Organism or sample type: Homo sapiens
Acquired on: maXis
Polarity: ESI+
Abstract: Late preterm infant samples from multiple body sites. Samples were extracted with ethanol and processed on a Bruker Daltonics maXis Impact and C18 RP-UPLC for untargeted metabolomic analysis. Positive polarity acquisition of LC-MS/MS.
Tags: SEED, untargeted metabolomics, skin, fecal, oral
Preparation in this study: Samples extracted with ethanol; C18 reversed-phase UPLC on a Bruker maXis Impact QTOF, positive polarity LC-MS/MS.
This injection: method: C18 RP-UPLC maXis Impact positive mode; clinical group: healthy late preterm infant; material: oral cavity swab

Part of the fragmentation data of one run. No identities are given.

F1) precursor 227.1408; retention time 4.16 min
149.069:100 135.126:18 107.092:17 106.044:16 105.077:20 105.041:90 95.091:27 95.055:20 93.075:25 91.060:15

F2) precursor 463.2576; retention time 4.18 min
349.199:18 307.187:22 189.138:17 187.123:20 173.070:50 149.068:16 147.089:23 133.073:21 131.057:52 107.055:100

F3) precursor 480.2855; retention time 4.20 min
477.280:15 283.186:36 267.172:16 233.088:15 189.139:30 147.088:16 133.095:24 107.055:100 89.066:14 85.034:14

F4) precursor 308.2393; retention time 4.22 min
308.239:100 291.231:10 290.228:63 262.231:11 192.149:3 179.141:9 178.133:2 136.083:4 123.078:2 122.068:3

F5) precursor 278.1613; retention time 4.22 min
265.111:41 247.099:100 229.087:28 221.118:68 219.101:21 211.079:13 203.107:46 185.096:14 155.116:21 137.105:16

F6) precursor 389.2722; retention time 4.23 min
389.273:100 387.259:10 247.100:6 235.106:6 217.095:17 163.083:4 155.115:7 149.069:3 105.041:5 99.051:3

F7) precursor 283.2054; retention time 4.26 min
225.104:22 215.035:13 212.092:14 211.087:100 199.085:12 197.070:27 183.091:16 165.080:11 107.055:18 105.040:18

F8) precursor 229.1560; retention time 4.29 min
215.036:11 157.110:11 152.041:9 150.071:11 149.068:87 147.125:15 127.082:9 105.040:100 95.056:14 81.076:13

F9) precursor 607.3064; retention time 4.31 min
365.162:23 337.121:35 335.199:18 293.188:19 293.149:20 291.172:27 145.058:73 127.046:100 107.055:20 103.045:57

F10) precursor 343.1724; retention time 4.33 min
189.139:8 164.086:8 163.084:100 155.115:7 149.104:9 149.067:7 137.068:7 106.043:10 105.040:93 93.076:6

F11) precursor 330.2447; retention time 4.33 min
295.205:6 209.129:46 191.118:8 181.131:8 163.121:7 150.071:7 149.068:100 127.119:8 125.067:18 105.039:26

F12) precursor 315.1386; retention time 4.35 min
150.072:10 149.068:100 125.066:3 105.039:36

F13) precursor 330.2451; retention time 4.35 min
209.127:18 191.118:4 181.133:4 163.121:4 150.072:5 149.104:3 149.068:100 127.119:4 125.066:6 105.039:25

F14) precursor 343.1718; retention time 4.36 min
164.087:10 163.084:96 149.104:11 137.104:6 133.106:6 131.092:8 125.103:8 123.087:8 106.044:8 105.039:100

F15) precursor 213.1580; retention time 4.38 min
150.070:6 149.068:44 135.123:2 106.044:9 105.040:100 95.054:11 77.043:7

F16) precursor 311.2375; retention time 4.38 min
209.128:12 163.120:9 149.105:11 149.067:100 125.066:8 123.087:9 121.108:7 107.091:9 105.039:50 95.090:8

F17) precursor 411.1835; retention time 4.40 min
411.185:73 409.275:20 409.241:22 352.164:18 351.160:100 291.136:57 231.112:21 149.105:68 131.092:42 95.054:17

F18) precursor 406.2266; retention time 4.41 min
227.139:48 213.125:22 150.106:20 149.104:100 131.092:93 125.103:30 123.087:18 107.092:29 105.075:17 95.055:37

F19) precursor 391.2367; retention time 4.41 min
373.240:70 245.151:51 231.134:46 217.154:52 213.124:53 203.139:47 175.107:46 157.094:69 125.103:100 111.086:48

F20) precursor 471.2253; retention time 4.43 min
310.168:23 309.165:100 277.137:14 267.115:14 261.123:22 235.088:26 162.076:28 161.068:20 137.067:20 133.072:18

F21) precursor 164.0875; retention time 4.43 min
106.044:9 105.041:100 96.058:3 95.055:29 77.044:22

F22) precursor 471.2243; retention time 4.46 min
310.168:23 309.164:100 267.116:16 261.123:34 235.087:25 233.091:16 162.076:36 161.069:23 137.067:26 133.072:18

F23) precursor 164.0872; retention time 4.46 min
106.044:6 105.041:100 96.057:3 95.054:32 77.044:22

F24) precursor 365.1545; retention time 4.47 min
365.152:100 363.232:28 363.200:28 349.214:22 215.034:29 193.059:21 149.068:25 149.031:45 147.122:22 111.085:23

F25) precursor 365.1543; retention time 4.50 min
365.154:32 363.228:20 313.115:32 295.100:25 258.115:100 215.033:79 197.021:39 179.011:18 163.085:15 105.040:42

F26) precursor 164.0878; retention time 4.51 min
106.044:8 105.041:100 96.058:2 95.054:30 77.044:21

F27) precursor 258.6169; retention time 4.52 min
216.037:5 215.034:60 197.023:41 179.011:21 164.088:5 163.084:36 161.000:10 106.043:10 105.040:100 95.055:5

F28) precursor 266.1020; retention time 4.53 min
253.029:29 212.994:14 209.038:30 191.026:11 169.004:42 163.085:15 150.993:69 148.998:17 130.986:12 105.040:100

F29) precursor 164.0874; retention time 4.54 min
106.044:8 105.041:100 96.058:2 95.054:32 77.043:22

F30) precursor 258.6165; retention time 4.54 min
233.045:5 216.038:6 215.034:62 197.022:41 179.011:22 163.084:33 161.000:9 106.043:10 105.039:100 95.054:6

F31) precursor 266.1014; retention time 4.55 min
253.028:27 212.995:18 209.038:34 191.025:15 169.004:51 163.084:19 150.992:75 148.997:19 105.040:100 95.054:10

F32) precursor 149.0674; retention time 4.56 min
149.068:24 106.048:8 105.040:100 96.056:3 95.054:35 78.045:3 77.044:22

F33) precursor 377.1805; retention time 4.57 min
313.111:28 295.099:20 259.119:8 258.115:100 215.033:56 209.080:10 197.095:10 197.022:32 179.011:18 105.039:37

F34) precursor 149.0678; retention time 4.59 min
149.068:22 106.043:9 105.041:100 96.060:3 95.055:34 77.043:19

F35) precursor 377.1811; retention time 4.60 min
313.112:26 295.100:47 258.115:100 215.034:68 209.080:13 206.099:12 197.094:22 197.023:39 179.011:22 105.039:23

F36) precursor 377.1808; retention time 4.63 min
313.112:30 295.100:55 258.115:100 215.034:75 209.079:13 206.099:12 197.094:24 197.022:43 179.011:23 105.039:25

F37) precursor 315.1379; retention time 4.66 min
150.070:11 149.067:100 147.124:4 133.107:4 109.107:4 105.039:37 95.091:4 93.074:4 91.059:4 81.076:5

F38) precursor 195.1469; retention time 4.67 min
107.091:34 105.075:57 105.049:45 95.090:33 95.054:24 93.074:42 91.059:100 81.074:84 79.059:63 67.059:27

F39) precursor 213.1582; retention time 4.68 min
149.067:57 133.107:9 107.090:10 105.039:100 95.054:19 93.074:16 91.059:14 81.075:23 79.059:13 77.043:8

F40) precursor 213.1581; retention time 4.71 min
150.070:6 149.066:43 107.090:2 106.041:10 105.039:100 95.091:3 95.054:10 91.057:2 81.074:2 77.042:7

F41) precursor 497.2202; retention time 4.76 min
497.220:22 437.197:20 377.172:11 317.150:6 262.124:13 261.121:100 260.109:6 259.105:33 175.119:8 117.075:7

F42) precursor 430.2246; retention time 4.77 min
236.146:6 235.143:52 227.138:7 175.120:31 150.069:6 149.067:100 142.083:4 133.106:8 105.039:13 89.063:5

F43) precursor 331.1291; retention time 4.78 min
331.129:33 215.034:5 197.023:4 150.070:9 149.066:100 123.087:5 106.042:4 105.038:39 97.070:5 95.090:4

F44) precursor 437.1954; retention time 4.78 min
437.194:15 435.286:16 435.256:15 435.180:100 377.173:30 317.150:10 246.152:12 245.150:11 235.143:38 175.119:24

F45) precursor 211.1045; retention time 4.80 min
193.084:3 169.082:5 150.070:4 149.066:46 106.041:6 105.038:100 95.054:11 77.043:4

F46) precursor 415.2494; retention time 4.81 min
415.247:26 261.120:33 227.136:29 189.120:54 171.108:20 149.066:27 135.087:20 125.102:100 107.090:28 97.106:96

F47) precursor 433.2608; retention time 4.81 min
415.251:10 397.240:9 246.151:12 245.148:100 228.140:10 227.137:83 189.120:60 171.109:36 125.102:63 97.105:25

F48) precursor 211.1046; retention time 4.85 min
170.072:2 153.074:4 152.070:4 150.069:3 149.066:49 107.053:12 106.043:10 105.038:100 95.053:8 77.042:7

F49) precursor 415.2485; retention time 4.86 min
415.250:33 227.137:68 189.119:59 171.108:38 135.087:12 126.104:15 125.101:100 107.090:28 97.106:65 83.089:21

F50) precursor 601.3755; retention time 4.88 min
599.257:9 366.154:23 365.151:100 284.183:14 283.181:65 261.120:30 189.135:30 147.086:10 133.071:8 107.053:93

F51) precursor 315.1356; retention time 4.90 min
209.068:4 150.069:10 149.066:100 106.041:2 105.038:37

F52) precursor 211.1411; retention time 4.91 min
150.070:2 149.066:50 119.090:2 106.042:9 105.038:100 95.053:13 77.042:7

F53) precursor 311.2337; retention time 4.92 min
293.221:14 163.117:10 149.103:13 149.066:100 125.101:11 123.087:12 107.090:13 105.038:52 95.090:15 81.073:11

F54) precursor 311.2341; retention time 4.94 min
235.094:23 165.097:10 151.118:10 149.066:100 125.101:10 125.063:10 109.105:11 109.070:9 105.038:66 93.074:16

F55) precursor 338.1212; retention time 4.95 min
338.119:98 336.197:64 263.152:28 215.030:59 197.020:46 179.009:58 153.094:34 133.106:38 105.038:100 81.074:31

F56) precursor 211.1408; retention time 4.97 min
150.070:4 149.066:39 106.041:8 105.073:4 105.038:100 95.053:13 91.058:3 83.053:4 79.056:3 77.042:6

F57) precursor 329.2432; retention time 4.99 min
293.222:29 211.140:34 193.129:34 165.134:11 149.066:100 139.118:12 125.102:15 121.106:11 105.037:26 97.106:11

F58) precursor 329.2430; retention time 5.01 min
293.222:13 173.124:10 157.130:13 149.065:100 139.116:18 133.108:8 121.106:7 109.105:12 105.037:33 81.075:7

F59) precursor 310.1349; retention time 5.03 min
166.962:100 165.097:20 155.113:16 149.100:17 145.104:19 125.101:19 116.022:24 107.087:22 105.037:33 93.073:19

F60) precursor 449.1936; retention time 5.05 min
449.194:100 447.252:4 334.109:6 333.106:30 259.164:3 245.145:3 241.154:3 227.137:3 149.064:2 139.118:3

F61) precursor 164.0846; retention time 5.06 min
106.045:7 105.039:100 96.056:3 95.053:36 77.041:17

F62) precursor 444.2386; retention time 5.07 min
261.119:14 233.087:43 227.137:20 163.081:30 150.068:10 149.065:100 133.071:20 125.101:19 105.074:9 105.037:25

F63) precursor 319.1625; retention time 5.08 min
319.163:100 215.032:5 197.121:26 197.020:3 161.106:2 150.070:6 149.066:8 106.042:4 105.038:6 79.058:4

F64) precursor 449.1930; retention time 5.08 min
449.194:100 447.252:16 333.106:10 233.086:6 229.077:14 163.080:4 149.066:5 134.072:5 133.070:44 105.038:6

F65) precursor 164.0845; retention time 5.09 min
106.043:8 105.038:100 96.056:3 95.053:39 77.042:20

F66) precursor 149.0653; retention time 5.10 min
149.065:10 106.040:9 105.039:100 96.056:3 95.054:35 77.042:22

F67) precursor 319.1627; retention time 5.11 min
319.162:100 215.029:12 197.120:19 197.016:10 151.070:12 150.068:12 149.065:13 119.088:8 105.037:19 95.056:8

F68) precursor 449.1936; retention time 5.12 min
449.194:12 259.163:4 245.147:4 241.152:7 227.135:6 150.069:9 149.065:100 149.029:30 125.101:4 105.037:17

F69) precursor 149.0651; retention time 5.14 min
149.066:13 106.043:7 105.039:100 95.053:24 77.041:22

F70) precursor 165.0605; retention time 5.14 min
165.060:11 122.039:6 121.033:100 111.048:10 106.042:7 105.039:38 95.053:15 93.039:3 77.041:7 65.043:4

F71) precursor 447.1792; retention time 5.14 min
327.153:14 241.151:4 229.076:11 227.134:4 163.081:16 150.070:9 149.065:100 149.029:29 125.101:4 105.038:27

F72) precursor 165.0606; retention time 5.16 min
165.064:7 163.035:5 122.037:10 121.034:52 106.044:9 105.039:100 95.053:41 84.963:13 77.042:30 65.042:6

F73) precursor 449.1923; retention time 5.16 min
449.193:100 447.288:9 447.250:10 447.181:4 328.153:4 327.152:22 229.076:29 149.065:34 149.029:11 105.037:11

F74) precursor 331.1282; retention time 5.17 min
215.030:2 166.064:2 165.060:33 150.068:9 149.065:100 121.033:23 113.063:14 109.105:2 105.037:28 95.053:3

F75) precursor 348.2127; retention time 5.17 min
215.029:16 165.062:32 150.068:8 149.064:43 121.033:25 114.067:9 113.064:100 105.039:18 95.055:7 93.074:9

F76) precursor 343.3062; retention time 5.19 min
241.243:15 240.240:100 183.180:7 163.081:16 109.106:2 105.037:18 95.088:2

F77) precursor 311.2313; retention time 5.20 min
275.211:9 215.029:9 197.019:9 149.100:11 149.065:100 147.124:9 119.089:8 107.090:11 105.038:54 95.089:11

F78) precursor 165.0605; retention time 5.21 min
165.058:7 123.051:8 121.034:47 114.044:8 111.048:21 106.042:16 105.040:100 95.052:53 77.042:34 56.970:6

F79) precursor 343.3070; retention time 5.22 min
241.245:8 240.240:43 215.029:10 209.067:17 164.084:7 163.081:80 149.065:32 131.054:7 106.041:8 105.037:100

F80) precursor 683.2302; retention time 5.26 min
387.182:53 369.140:12 367.124:16 366.150:57 365.148:53 354.111:18 353.205:25 353.111:100 338.117:23 337.115:60

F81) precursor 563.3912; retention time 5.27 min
563.392:100 561.353:7 561.279:1 447.287:1 353.209:1 337.116:1 323.193:2 261.118:2 227.134:3 125.100:1

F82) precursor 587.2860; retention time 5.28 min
585.353:24 524.235:23 347.193:29 261.117:24 227.149:67 216.130:100 169.107:33 157.106:18 143.090:38 129.074:19

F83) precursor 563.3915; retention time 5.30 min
563.391:100 561.354:10 447.285:1 415.244:1 323.193:4 261.116:4 227.135:4 213.119:1 189.119:2 125.099:1

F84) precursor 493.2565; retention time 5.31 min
493.256:100 491.314:16 491.280:11 261.119:5 227.135:4 215.032:4 149.100:4 149.064:7 107.091:4 81.074:4

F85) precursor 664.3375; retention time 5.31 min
609.267:55 549.245:35 489.223:13 287.172:38 228.154:19 227.150:100 185.137:18 169.106:49 143.091:13 95.052:14

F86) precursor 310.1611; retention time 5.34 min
236.087:29 235.082:93 207.087:44 162.073:100 161.065:30 147.049:85 137.064:59 133.069:47 130.045:27 107.053:33

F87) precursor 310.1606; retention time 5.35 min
235.082:83 207.087:40 162.072:100 161.065:30 147.048:90 137.064:53 133.069:43 131.052:25 130.045:26 107.052:35

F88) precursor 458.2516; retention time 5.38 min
347.121:15 261.142:10 261.116:11 233.084:11 227.132:16 163.081:74 149.065:100 131.091:10 125.100:17 105.037:40

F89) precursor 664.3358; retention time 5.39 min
609.267:94 549.244:60 489.225:33 407.215:42 347.196:29 337.115:31 287.171:71 227.150:100 185.138:34 169.106:50

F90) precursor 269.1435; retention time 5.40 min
269.142:62 267.165:41 237.072:72 219.062:100 201.049:33 149.054:30 128.989:34 126.974:31 114.012:31 105.037:30

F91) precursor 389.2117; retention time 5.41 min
321.131:71 307.006:53 265.067:51 237.071:59 219.062:63 210.072:41 182.040:59 163.013:90 154.008:100 140.009:97

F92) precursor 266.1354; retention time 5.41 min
237.071:87 219.061:100 209.003:27 201.049:45 190.991:25 162.996:26 144.986:29 128.990:26 126.974:23 114.012:24

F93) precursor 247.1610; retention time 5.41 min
215.030:28 197.018:24 181.044:13 179.007:12 167.066:10 117.022:11 105.035:14 99.010:57 89.026:100 71.016:34

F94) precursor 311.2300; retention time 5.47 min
149.064:100 147.048:14 119.053:14 107.052:6 105.037:40 95.089:6 95.052:6 93.073:5 91.058:8 81.073:6

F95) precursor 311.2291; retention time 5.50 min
149.064:100 147.047:9 135.120:9 123.084:5 119.052:14 105.036:45 95.089:6 95.053:5 93.073:5 91.057:10

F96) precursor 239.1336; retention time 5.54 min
163.080:21 106.041:7 105.037:100 95.052:10 77.039:2

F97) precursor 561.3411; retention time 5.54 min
559.336:100 373.229:33 355.221:30 353.205:30 261.117:26 245.145:42 227.132:65 189.116:73 171.106:30 125.100:48

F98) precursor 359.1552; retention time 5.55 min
359.155:59 237.119:10 164.082:11 163.079:100 147.121:8 123.083:7 105.071:6 105.036:93 95.088:8 95.053:10

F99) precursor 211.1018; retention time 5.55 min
150.068:4 149.064:49 107.052:6 106.041:7 105.037:100 95.052:11 77.040:6

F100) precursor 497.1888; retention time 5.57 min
497.190:100 495.277:5 303.038:4 285.073:4 277.075:12 262.121:9 261.116:40 233.084:5 149.062:4 105.037:4
